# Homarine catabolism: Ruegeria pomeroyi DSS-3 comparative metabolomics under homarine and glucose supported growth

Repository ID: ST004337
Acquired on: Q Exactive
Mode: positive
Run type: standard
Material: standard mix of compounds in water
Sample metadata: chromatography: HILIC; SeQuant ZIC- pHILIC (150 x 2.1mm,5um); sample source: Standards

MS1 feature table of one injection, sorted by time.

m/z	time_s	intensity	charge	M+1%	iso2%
157.9795	1413	2.0e4	-	-	-
375.9377	1413	1.8e4	-	-	-
102.0747	1413	1.7e4	-	-	-
183.9393	1414	1.7e4	-	-	-
84.0120	1415	4.0e4	-	-	-
170.9255	1415	1.9e4	-	-	-
378.9009	1415	1.6e4	-	-	-
100.0761	1416	1.2e5	-	-	-
181.9389	1416	4.3e4	-	-	-
168.0437	1416	3.2e4	-	-	-
73.5325	1416	1.8e4	-	-	-
127.0502	1417	2.1e4	-	-	-
166.0501	1417	1.6e4	-	-	-
199.9495	1418	2.5e4	-	-	-
122.5473	1419	2.7e4	-	-	-
143.0108	1420	4.2e4	-	-	-
274.9941	1421	2.4e4	-	-	-
260.9975	1421	2.1e4	-	-	-
122.0603	1422	2.6e4	-	-	-
101.9847	1422	2.6e4	-	-	-
234.1336	1422	2.3e4	-	-	-
157.0802	1422	2.0e4	-	-	-
144.0430	1422	1.9e4	-	-	-
256.1657	1422	1.9e4	-	-	-
281.9706	1422	1.9e4	-	-	-
135.0666	1422	1.8e4	-	-	-
112.0621	1422	1.6e5	-	-	-
167.0129	1422	8.6e4	-	-	-
198.0011	1422	8.0e4	-	-	-
120.0559	1422	6.0e4	-	-	-
318.1121	1422	4.9e4	-	-	-
192.0618	1422	3.7e4	-	-	-
269.0105	1422	3.6e4	-	-	-
107.0608	1422	3.5e4	-	-	-
159.0223	1422	3.2e4	-	-	-
179.0104	1422	3.0e4	-	-	-
97.0514	1422	3.0e4	-	-	-
86.0970	1422	2.9e4	-	-	-
70.0407	1422	2.9e4	-	-	-
167.1067	1422	2.6e4	-	-	-
91.0422	1422	2.4e4	-	-	-
221.0709	1422	2.2e4	-	-	-
186.1854	1422	1.9e4	-	-	-
125.0962	1422	1.8e4	-	-	-
87.0447	1422	1.7e4	-	-	-
171.0433	1422	1.6e4	-	-	-
142.9482	1422	1.6e4	-	-	-
154.0612	1423	2.2e4	-	-	-
240.1424	1423	1.8e4	-	-	-
125.0711	1424	6.8e4	-	-	-
252.0454	1424	3.4e4	-	-	-
403.9376	1424	2.5e4	-	-	-
157.0859	1424	1.8e4	-	-	-
219.9832	1424	1.7e4	-	-	-
92.0375	1425	2.7e4	-	-	-
277.0982	1425	2.6e4	-	-	-
107.0859	1425	2.4e4	-	-	-
202.0856	1425	1.9e4	-	-	-
138.0275	1425	1.9e4	-	-	-
126.0551	1425	1.8e4	-	-	-
179.9905	1425	1.7e4	-	-	-
90.0919	1426	1.6e5	-	-	-
120.0238	1426	1.0e5	-	-	-
199.0059	1426	4.1e4	-	-	-
124.0040	1426	3.9e4	-	-	-
230.0845	1426	2.5e4	-	-	-
127.0503	1426	2.4e4	-	-	-
199.0535	1426	2.1e4	-	-	-
102.1282	1426	2.1e4	-	-	-
123.0919	1426	1.7e4	-	-	-
272.1426	1427	7.9e4	-	-	-
152.0359	1427	2.8e4	-	-	-
199.9962	1427	2.8e4	-	-	-
334.0896	1427	2.2e4	-	-	-
325.9604	1427	2.0e4	-	-	-
60.0816	1427	1.9e4	-	-	-
213.0773	1428	2.5e4	-	-	-
158.1176	1428	2.0e4	-	-	-
344.9553	1428	1.8e4	-	-	-
149.0598	1428	1.8e4	-	-	-
62.0608	1429	2.0e5	-	-	-
94.5473	1429	2.8e4	-	-	-
165.0638	1429	2.4e4	-	-	-
99.0445	1429	2.3e4	-	-	-
173.0008	1429	2.1e4	-	-	-
238.9883	1429	1.9e4	-	-	-
145.0972	1429	1.8e4	-	-	-
259.1474	1430	5.5e4	-	-	-
170.9254	1430	2.2e4	-	-	-
246.0989	1430	2.0e4	-	-	-
284.9880	1431	4.0e4	-	-	-
174.1125	1431	2.7e4	-	-	-
123.1170	1431	2.6e4	-	-	-
88.0592	1431	1.8e4	-	-	-
154.9902	1432	1.0e5	-	-	-
77.0394	1432	4.0e4	-	-	-
244.1909	1432	2.2e4	-	-	-
145.0607	1432	2.1e4	-	-	-
143.0552	1432	2.1e4	-	-	-
127.0493	1433	3.1e4	-	-	-
196.0169	1433	2.1e4	-	-	-
197.9719	1433	2.0e4	-	-	-
233.9676	1434	2.9e4	-	-	-
140.0669	1434	2.8e4	-	-	-
102.0135	1434	2.6e4	-	-	-
230.0645	1434	2.6e4	-	-	-
108.0578	1434	2.1e4	-	-	-
151.0353	1435	1.9e5	-	-	-
240.1424	1435	2.4e4	-	-	-
260.9122	1435	2.2e4	-	-	-
157.0972	1435	1.9e4	-	-	-
227.0182	1435	1.7e4	-	-	-
226.1802	1436	1.9e4	-	-	-
71.0498	1436	1.8e4	-	-	-
150.0914	1436	1.7e4	-	-	-
260.9975	1437	2.5e4	-	-	-
119.0453	1437	2.2e4	-	-	-
126.0915	1437	1.7e4	-	-	-
222.0573	1438	4.6e4	-	-	-
241.1546	1438	3.0e4	-	-	-
239.0276	1438	2.3e4	-	-	-
77.0394	1438	3.6e4	-	-	-
68.0502	1438	3.4e4	-	-	-
247.9603	1438	2.6e4	-	-	-
232.1138	1438	2.1e4	-	-	-
392.2871	1438	2.0e4	-	-	-
144.0430	1438	1.9e4	-	-	-
102.1282	1438	1.7e4	-	-	-
140.0213	1439	7.8e4	-	-	-
231.9829	1439	6.9e4	-	-	-
239.9642	1439	4.1e4	-	-	-
125.0447	1439	3.4e4	-	-	-
216.0114	1439	2.5e4	-	-	-
202.0855	1439	2.1e4	-	-	-
223.0210	1439	1.8e4	-	-	-
201.9728	1439	1.8e4	-	-	-
163.0294	1439	1.7e4	-	-	-
313.0003	1440	7.3e4	1	35	-
101.0602	1440	2.2e4	-	-	-
142.0863	1440	2.1e4	-	-	-
127.0753	1440	2.1e4	-	-	-
198.1488	1440	1.9e4	-	-	-
187.9780	1440	1.8e4	-	-	-
328.9778	1441	3.8e4	-	-	-
199.0415	1442	1.1e5	-	-	-
211.0617	1442	1.8e4	-	-	-
174.0010	1443	3.9e4	-	-	-
212.9860	1443	3.9e4	-	-	-
153.0328	1443	3.4e4	-	-	-
108.0448	1443	2.8e4	-	-	-
325.9602	1443	2.1e4	-	-	-
150.0663	1443	2.1e4	-	-	-
120.0238	1444	1.3e5	-	-	-
238.0349	1444	3.8e4	-	-	-
195.0653	1444	3.0e4	-	-	-
179.9968	1444	2.5e4	-	-	-
344.9552	1444	1.9e4	-	-	-
123.0748	1444	1.9e4	-	-	-
173.0809	1444	1.8e4	-	-	-
99.0670	1444	1.6e4	-	-	-
119.0398	1445	1.5e5	-	-	-
100.0874	1445	9.2e4	-	-	-
171.9594	1445	6.9e4	-	-	-
222.0974	1445	2.5e4	-	-	-
227.0179	1445	2.0e4	-	-	-
252.1442	1445	2.0e4	-	-	-
173.0009	1445	1.9e4	-	-	-
101.9846	1446	2.9e4	-	-	-
178.1085	1446	2.4e4	-	-	-
336.1226	1446	1.9e4	-	-	-
157.1223	1446	1.8e4	-	-	-
146.0298	1446	1.7e4	-	-	-
70.0407	1446	1.7e4	-	-	-
102.0343	1447	7.3e4	-	-	-
167.0678	1447	3.9e4	-	-	-
94.5471	1447	2.6e4	-	-	-
212.9383	1447	2.3e4	-	-	-
61.0505	1447	2.3e4	-	-	-
139.0503	1447	2.2e4	-	-	-
241.0187	1447	2.1e4	-	-	-
128.1071	1447	2.1e4	-	-	-
123.0667	1447	1.8e4	-	-	-
156.9907	1447	1.7e4	-	-	-
200.0424	1448	2.9e4	-	-	-
226.7604	1448	2.1e4	-	-	-
183.0877	1448	1.9e4	-	-	-
187.0564	1448	1.8e4	-	-	-
152.1183	1448	1.8e4	-	-	-
112.0954	1448	1.6e4	-	-	-
184.0751	1449	1.3e5	-	-	-
127.0867	1449	1.1e5	-	-	-
184.0374	1449	2.8e4	-	-	-
304.2481	1449	2.6e4	-	-	-
105.0743	1449	2.0e4	-	-	-
125.0963	1449	2.0e4	-	-	-
168.1132	1449	1.8e4	-	-	-
156.9827	1449	1.7e4	-	-	-
161.0502	1450	2.0e5	-	-	-
126.0414	1450	3.2e4	-	-	-
247.9604	1450	2.9e4	-	-	-
